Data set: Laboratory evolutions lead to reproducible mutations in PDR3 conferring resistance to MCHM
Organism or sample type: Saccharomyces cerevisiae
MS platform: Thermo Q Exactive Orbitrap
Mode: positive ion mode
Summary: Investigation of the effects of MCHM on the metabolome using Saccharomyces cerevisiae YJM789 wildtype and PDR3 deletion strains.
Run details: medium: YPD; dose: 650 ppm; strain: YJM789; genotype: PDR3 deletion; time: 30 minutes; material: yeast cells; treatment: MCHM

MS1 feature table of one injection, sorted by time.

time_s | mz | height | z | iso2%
188 | 83.036 | 3.7e5 | - | -
188 | 414.215 | 3.7e5 | - | -
188 | 160.965 | 3.6e5 | - | -
188 | 155.502 | 3.3e5 | - | -
188 | 118.526 | 3.2e5 | - | -
188 | 211.068 | 3.2e5 | - | -
188 | 299.913 | 2.6e5 | - | -
188 | 147.971 | 2.2e5 | - | -
188 | 247.944 | 2.2e5 | - | -
188 | 153.501 | 2.1e5 | - | -
188 | 103.132 | 1.4e5 | - | -
189 | 102.067 | 2.7e6 | - | -
189 | 555.595 | 1.3e6 | 3 | -
189 | 415.854 | 1.1e6 | 3 | -
189 | 115.059 | 1.1e6 | - | -
189 | 115.061 | 6.4e5 | - | -
189 | 99.010 | 6.4e5 | - | -
190 | 247.130 | 3.8e5 | - | -
190 | 131.975 | 2.6e5 | - | -
190 | 196.994 | 2.4e5 | - | -
190 | 133.090 | 2.3e5 | - | -
190 | 206.127 | 1.8e5 | - | -
191 | 130.522 | 1.2e6 | - | -
191 | 190.112 | 1.1e6 | - | -
191 | 251.167 | 1.1e6 | - | -
191 | 167.780 | 5.9e5 | - | -
191 | 235.640 | 5.2e5 | - | -
191 | 115.517 | 4.6e5 | - | -
191 | 249.458 | 4.5e5 | - | -
191 | 524.882 | 4.2e5 | - | -
191 | 151.950 | 4.0e5 | - | -
191 | 336.910 | 3.3e5 | - | -
191 | 175.492 | 3.1e5 | - | -
191 | 103.011 | 2.8e5 | - | -
191 | 185.964 | 2.4e5 | - | -
192 | 194.975 | 2.5e6 | - | -
192 | 144.982 | 2.5e6 | - | -
192 | 116.015 | 2.5e6 | - | -
192 | 156.593 | 2.4e6 | - | -
192 | 103.508 | 1.7e6 | - | -
192 | 104.508 | 1.3e6 | - | -
192 | 93.505 | 1.3e6 | - | -
192 | 146.981 | 1.1e6 | - | -
192 | 94.503 | 7.3e5 | - | -
192 | 149.953 | 6.7e5 | - | -
192 | 408.543 | 6.2e5 | 3 | -
192 | 162.985 | 6.0e5 | - | -
192 | 215.803 | 5.4e5 | - | -
192 | 95.502 | 5.3e5 | - | -
192 | 393.913 | 5.1e5 | - | -
192 | 177.780 | 3.9e5 | - | -
192 | 209.986 | 3.6e5 | - | -
192 | 114.519 | 3.6e5 | - | -
192 | 237.020 | 3.2e5 | - | -
192 | 244.184 | 2.9e5 | - | -
192 | 164.982 | 2.9e5 | - | -
192 | 153.949 | 2.3e5 | - | -
192 | 171.789 | 2.2e5 | - | -
192 | 225.645 | 2.1e5 | - | -
192 | 549.246 | 1.9e5 | 3 | -
192 | 125.530 | 1.8e5 | - | -
192 | 223.161 | 7.7e5 | - | -
192 | 192.124 | 6.5e5 | - | -
192 | 149.110 | 5.2e5 | - | -
192 | 143.091 | 4.9e5 | - | -
192 | 257.179 | 4.1e5 | - | -
192 | 258.187 | 3.8e5 | - | -
192 | 119.014 | 3.5e5 | - | -
192 | 162.785 | 3.2e5 | - | -
192 | 266.167 | 2.9e5 | - | -
192 | 168.445 | 2.4e5 | - | -
192 | 172.461 | 1.7e5 | - | -
193 | 195.994 | 2.3e6 | - | -
193 | 194.650 | 1.4e6 | 2 | -
193 | 280.812 | 1.3e6 | 3 | -
193 | 199.132 | 1.3e6 | - | -
193 | 175.583 | 5.3e5 | - | -
193 | 284.172 | 4.2e5 | - | -
193 | 499.268 | 3.8e5 | - | -
193 | 130.102 | 3.3e5 | - | -
193 | 252.163 | 3.2e5 | - | -
193 | 230.168 | 3.2e5 | - | -
193 | 130.159 | 1.6e5 | - | -
194 | 208.653 | 1.6e6 | 2 | -
194 | 102.038 | 1.3e6 | - | -
194 | 279.165 | 1.1e6 | 3 | -
194 | 430.684 | 8.8e5 | - | -
194 | 573.576 | 7.4e5 | 3 | -
194 | 259.171 | 5.6e5 | - | -
194 | 434.427 | 4.8e5 | - | -
194 | 453.234 | 4.4e5 | 3 | -
194 | 222.656 | 4.3e5 | - | -
194 | 490.580 | 4.2e5 | 3 | -
194 | 273.174 | 3.7e5 | - | -
194 | 139.438 | 3.4e5 | - | -
194 | 277.656 | 3.2e5 | - | -
194 | 134.077 | 2.7e5 | - | -
194 | 227.643 | 2.5e5 | - | -
194 | 237.164 | 2.5e5 | - | -
194 | 261.037 | 1.6e5 | - | -
195 | 174.999 | 2.7e6 | 2 | -
195 | 123.046 | 2.2e6 | - | -
195 | 112.039 | 1.8e6 | - | -
195 | 271.917 | 1.1e6 | - | -
195 | 430.434 | 1.0e6 | - | -
195 | 154.486 | 9.0e5 | - | -
195 | 237.176 | 6.0e5 | - | -
195 | 132.552 | 4.9e5 | - | -
195 | 376.532 | 4.6e5 | 3 | -
195 | 158.453 | 4.3e5 | - | -
195 | 260.675 | 4.2e5 | - | -
195 | 146.519 | 3.5e5 | - | -
195 | 200.985 | 3.1e5 | - | -
195 | 256.645 | 3.1e5 | - | -
195 | 457.237 | 3.0e5 | 3 | -
195 | 57.046 | 1.6e5 | - | -
196 | 296.971 | 2.8e6 | - | -
196 | 82.023 | 2.4e6 | - | -
196 | 103.032 | 2.3e6 | - | -
196 | 255.944 | 2.2e6 | - | -
196 | 130.509 | 2.0e6 | - | -
196 | 155.505 | 1.9e6 | - | -
196 | 312.943 | 1.9e6 | - | -
196 | 151.039 | 1.7e6 | - | -
196 | 171.006 | 1.5e6 | - | -
196 | 84.960 | 1.1e6 | - | -
196 | 146.500 | 1.1e6 | - | -
196 | 166.087 | 1.1e6 | - | -
196 | 143.061 | 9.5e5 | - | -
196 | 163.491 | 8.4e5 | - | -
196 | 190.505 | 8.2e5 | - | -
196 | 151.023 | 8.1e5 | - | -
196 | 173.117 | 7.5e5 | - | -
196 | 167.515 | 7.5e5 | - | -
196 | 104.533 | 7.0e5 | - | -
196 | 79.019 | 6.8e5 | - | -
196 | 113.534 | 6.7e5 | - | -
196 | 121.040 | 6.2e5 | - | -
196 | 260.925 | 6.0e5 | - | -
196 | 143.011 | 5.8e5 | - | -
196 | 240.162 | 5.8e5 | 2 | -
196 | 288.920 | 5.8e5 | - | -
196 | 106.029 | 5.8e5 | - | -
196 | 154.005 | 5.8e5 | - | -
196 | 191.023 | 5.7e5 | - | -
196 | 168.011 | 5.7e5 | - | -
196 | 70.511 | 4.9e5 | - | -
196 | 103.035 | 4.6e5 | - | -
196 | 82.020 | 4.5e5 | - | -
196 | 112.036 | 4.5e5 | - | -
196 | 226.146 | 4.2e5 | - | -
196 | 273.955 | 4.0e5 | - | -
196 | 103.533 | 3.9e5 | - | -
196 | 211.479 | 3.5e5 | - | -
196 | 120.045 | 3.5e5 | - | -
196 | 177.091 | 3.5e5 | - | -
196 | 126.542 | 3.3e5 | - | -
196 | 576.301 | 3.2e5 | - | -
196 | 212.033 | 3.1e5 | - | -
196 | 184.003 | 3.1e5 | - | -
196 | 129.979 | 2.8e5 | - | -
196 | 181.040 | 2.7e5 | - | -
196 | 120.081 | 2.6e5 | - | -
196 | 82.519 | 2.5e5 | - | -
196 | 198.491 | 2.4e5 | - | -
196 | 214.918 | 2.4e5 | - | -
196 | 79.516 | 2.4e5 | - | -
196 | 115.035 | 2.2e5 | - | -
196 | 70.013 | 2.1e6 | - | -
196 | 185.024 | 2.0e6 | - | -
196 | 91.028 | 1.7e6 | - | -
196 | 120.542 | 1.4e6 | - | -
196 | 120.066 | 1.3e6 | - | -
196 | 260.002 | 1.1e6 | - | -
196 | 171.553 | 1.1e6 | - | -
196 | 143.997 | 1.0e6 | - | -
196 | 336.156 | 9.9e5 | 3 | -
196 | 123.546 | 9.5e5 | - | -
196 | 227.046 | 8.8e5 | - | -
196 | 83.518 | 8.0e5 | - | -
196 | 157.029 | 7.2e5 | - | -
196 | 192.999 | 6.7e5 | - | -
196 | 384.537 | 6.5e5 | 3 | -
196 | 169.991 | 6.1e5 | - | -
196 | 56.966 | 5.7e5 | - | -
196 | 92.523 | 5.6e5 | - | -
196 | 178.997 | 5.5e5 | - | -
196 | 503.729 | 5.3e5 | - | -
196 | 144.992 | 5.2e5 | - | -
196 | 118.047 | 4.4e5 | - | -
196 | 166.028 | 4.1e5 | - | -
196 | 176.516 | 4.0e5 | - | -
196 | 125.046 | 3.9e5 | - | -
196 | 109.042 | 3.5e5 | - | -
196 | 199.510 | 3.1e5 | - | -
196 | 159.024 | 3.0e5 | - | -
196 | 80.989 | 2.7e5 | - | -
196 | 177.958 | 2.7e5 | - | -
196 | 187.526 | 2.6e5 | - | -
196 | 154.013 | 2.6e5 | - | -
196 | 131.553 | 2.5e5 | - | -
196 | 176.084 | 2.4e5 | - | -
196 | 154.967 | 2.3e5 | - | -
196 | 113.538 | 2.2e5 | - | -
196 | 189.980 | 2.2e5 | - | -
196 | 340.011 | 2.2e5 | - | -
196 | 231.971 | 1.9e5 | - | -
196 | 100.531 | 1.9e5 | - | -
196 | 129.555 | 1.7e5 | - | -
196 | 123.548 | 1.7e5 | - | -
197 | 218.985 | 2.5e6 | - | -
197 | 134.045 | 1.0e6 | - | -
197 | 145.515 | 1.0e6 | - | -
197 | 218.975 | 8.8e5 | - | -
197 | 436.715 | 8.6e5 | 2 | -
197 | 304.128 | 6.1e5 | 3 | -
197 | 185.104 | 5.2e5 | - | -
197 | 109.035 | 4.9e5 | - | -
197 | 112.520 | 4.9e5 | - | -
197 | 205.435 | 4.4e5 | - | -
197 | 260.011 | 4.2e5 | - | -
197 | 181.491 | 3.6e5 | - | -
197 | 167.506 | 3.3e5 | - | -
197 | 358.513 | 3.1e5 | - | -
197 | 125.535 | 3.0e5 | - | -
197 | 170.576 | 2.9e5 | - | -
197 | 116.002 | 2.6e5 | - | -
197 | 266.938 | 2.2e5 | - | -
197 | 348.932 | 2.1e5 | - | -
197 | 139.515 | 1.8e5 | - | -
198 | 102.049 | 5.7e5 | - | -
198 | 564.508 | 4.4e5 | - | -
198 | 201.645 | 4.4e5 | - | -
198 | 297.475 | 3.6e5 | - | -
198 | 495.912 | 3.5e5 | 3 | -
198 | 479.580 | 3.1e5 | 3 | -
198 | 366.212 | 2.8e5 | - | -
198 | 102.041 | 2.7e5 | - | -
198 | 322.803 | 2.7e5 | - | -
198 | 387.186 | 2.5e5 | - | -
198 | 83.072 | 2.5e5 | - | -
198 | 191.089 | 2.5e5 | - | -
198 | 381.672 | 2.3e5 | - | -
198 | 246.659 | 2.1e5 | - | -
198 | 148.019 | 1.7e5 | - | -
198 | 102.004 | 1.6e5 | - | -
199 | 310.155 | 1.3e6 | 3 | -
199 | 353.193 | 9.0e5 | 3 | -
199 | 187.642 | 6.6e5 | - | -
199 | 739.358 | 5.6e5 | 3 | -
199 | 462.569 | 4.6e5 | 3 | -
199 | 464.728 | 4.4e5 | - | -
199 | 171.101 | 3.5e5 | - | -
199 | 248.995 | 3.1e5 | - | -
199 | 328.502 | 2.7e5 | - | -
199 | 103.534 | 2.1e5 | - | -
199 | 451.807 | 2.0e5 | - | -
199 | 172.789 | 2.0e5 | - | -
199 | 225.030 | 1.9e5 | - | -
199 | 94.574 | 1.7e5 | - | -
199 | 205.025 | 1.5e5 | - | -
200 | 331.518 | 1.5e6 | 3 | -
200 | 390.173 | 8.4e5 | 3 | -
200 | 419.883 | 5.9e5 | 3 | -
200 | 568.617 | 4.5e5 | - | -
200 | 582.240 | 4.1e5 | - | -
200 | 453.554 | 4.1e5 | 3 | -
200 | 193.974 | 3.9e5 | - | -
200 | 350.691 | 3.8e5 | - | -
200 | 203.223 | 3.8e5 | - | -
200 | 102.020 | 3.2e5 | - | -
200 | 221.114 | 2.0e5 | - | -
200 | 301.951 | 1.9e5 | - | -
200 | 134.766 | 1.8e5 | - | -
200 | 252.169 | 1.6e5 | - | -
200 | 496.773 | 1.9e6 | 2 | -
200 | 162.437 | 8.7e5 | - | -
200 | 480.908 | 4.3e5 | - | -
200 | 195.621 | 2.7e5 | - | -
200 | 238.166 | 2.1e5 | - | -
201 | 329.834 | 1.7e6 | 3 | -
201 | 357.513 | 1.4e6 | 3 | -
201 | 494.247 | 4.5e5 | - | -
201 | 730.015 | 3.8e5 | 3 | -
201 | 143.598 | 3.0e5 | - | -
201 | 229.148 | 2.9e5 | - | -
201 | 222.463 | 2.5e5 | - | -
201 | 557.500 | 2.5e5 | - | -
201 | 177.977 | 1.8e5 | - | -
201 | 178.071 | 1.5e5 | - | -
202 | 242.617 | 1.3e6 | 2 | -
202 | 244.133 | 1.2e6 | 3 | -
202 | 166.114 | 9.6e5 | - | -
202 | 315.486 | 7.8e5 | 3 | -
202 | 358.524 | 7.4e5 | 3 | -
202 | 473.237 | 7.2e5 | 3 | -
202 | 365.696 | 6.0e5 | 2 | -
202 | 491.757 | 5.5e5 | - | -
202 | 179.098 | 3.1e5 | - | -
202 | 472.725 | 3.0e5 | - | -
202 | 535.765 | 2.7e5 | - | -
202 | 230.635 | 2.1e5 | - | -
202 | 184.486 | 1.8e5 | - | -
202 | 114.517 | 1.5e5 | - | -
203 | 138.108 | 2.7e6 | - | -
203 | 152.111 | 1.9e6 | 2 | -
203 | 328.174 | 1.2e6 | 3 | -
203 | 129.595 | 6.8e5 | - | -
203 | 259.146 | 6.1e5 | - | -
203 | 275.208 | 3.3e5 | - | -
203 | 110.024 | 2.7e5 | - | -
204 | 216.632 | 7.0e5 | - | -
204 | 173.626 | 5.1e5 | - | -
204 | 306.155 | 4.9e5 | - | -
204 | 187.630 | 4.8e5 | - | -
204 | 245.143 | 4.7e5 | - | -
204 | 217.794 | 3.7e5 | - | -
204 | 138.609 | 3.5e5 | - | -
204 | 235.628 | 2.8e5 | - | -
204 | 449.541 | 2.4e5 | - | -
204 | 462.539 | 2.3e5 | - | -
204 | 83.050 | 2.3e5 | - | -
204 | 303.214 | 1.8e5 | - | -
204 | 245.161 | 1.8e5 | - | -
204 | 202.629 | 5.3e5 | - | -
204 | 362.844 | 3.6e5 | - | -
204 | 207.111 | 2.9e5 | - | -
204 | 220.454 | 2.4e5 | - | -
204 | 272.664 | 2.0e5 | - | -
204 | 202.510 | 1.8e5 | - | -
204 | 106.992 | 1.0e5 | - | -
205 | 322.150 | 4.1e5 | - | -
205 | 182.112 | 4.1e5 | - | -
205 | 166.619 | 2.7e5 | - | -
205 | 300.159 | 2.6e5 | - | -
205 | 333.505 | 2.4e5 | - | -
205 | 180.622 | 2.1e5 | - | -
205 | 193.114 | 2.0e5 | - | -
205 | 223.135 | 1.5e5 | - | -
205 | 159.962 | 9.9e4 | - | -
205 | 205.017 | 9.3e4 | - | -
206 | 408.188 | 4.7e5 | - | -
206 | 188.632 | 3.5e5 | - | -
206 | 246.133 | 3.2e5 | - | -
206 | 283.152 | 2.4e5 | - | -
206 | 201.787 | 1.9e5 | - | -
206 | 166.991 | 1.5e5 | - | -
206 | 111.969 | 1.4e5 | - | -
206 | 176.123 | 1.1e5 | - | -
206 | 97.969 | 1.0e5 | - | -
206 | 110.009 | 1.0e5 | - | -
207 | 407.937 | 4.4e5 | 2 | -
207 | 260.124 | 2.8e5 | - | -
207 | 181.624 | 2.8e5 | - | -
207 | 543.581 | 2.5e5 | 3 | -
207 | 216.140 | 1.9e5 | - | -
207 | 61.034 | 1.3e5 | - | -
207 | 186.432 | 1.3e5 | - | -
208 | 377.511 | 3.0e5 | - | -
208 | 242.125 | 2.6e5 | - | -
208 | 206.619 | 2.4e5 | - | -
208 | 326.188 | 2.4e5 | - | -
208 | 261.037 | 2.1e5 | - | -
208 | 195.627 | 1.8e5 | - | -
208 | 153.501 | 1.3e5 | - | -
208 | 202.137 | 1.0e5 | - | -
208 | 144.102 | 9.0e4 | - | -
208 | 138.066 | 8.8e4 | - | -
208 | 102.067 | 2.5e6 | - | -
208 | 253.141 | 4.4e5 | - | -
208 | 213.614 | 4.0e5 | - | -
208 | 90.009 | 3.6e5 | - | -
208 | 271.812 | 3.5e5 | - | -
208 | 334.837 | 3.3e5 | - | -
208 | 407.214 | 3.3e5 | - | -
208 | 99.081 | 1.3e5 | - | -
208 | 179.003 | 1.1e5 | - | -
209 | 341.151 | 6.0e5 | - | -
209 | 145.035 | 3.6e5 | - | -
209 | 122.543 | 2.2e5 | - | -
209 | 127.039 | 1.8e5 | - | -
209 | 285.168 | 1.8e5 | - | -
209 | 122.544 | 1.5e5 | - | -
209 | 212.150 | 9.6e4 | - | -
209 | 79.516 | 8.6e4 | - | -
210 | 255.461 | 5.5e5 | 3 | -
210 | 102.038 | 4.6e5 | - | -
210 | 604.811 | 3.5e5 | 2 | -
210 | 447.888 | 2.3e5 | - | -
211 | 608.810 | 6.2e5 | 2 | -
211 | 304.175 | 3.4e5 | - | -
211 | 604.561 | 3.3e5 | - | -
211 | 336.168 | 3.0e5 | - | -
211 | 418.887 | 2.4e5 | 3 | -
211 | 122.553 | 1.9e5 | - | -
211 | 173.030 | 1.8e5 | - | -
211 | 228.383 | 1.8e5 | - | -
211 | 102.014 | 1.7e5 | - | -
211 | 174.088 | 1.5e5 | - | -
211 | 237.981 | 1.2e5 | - | -
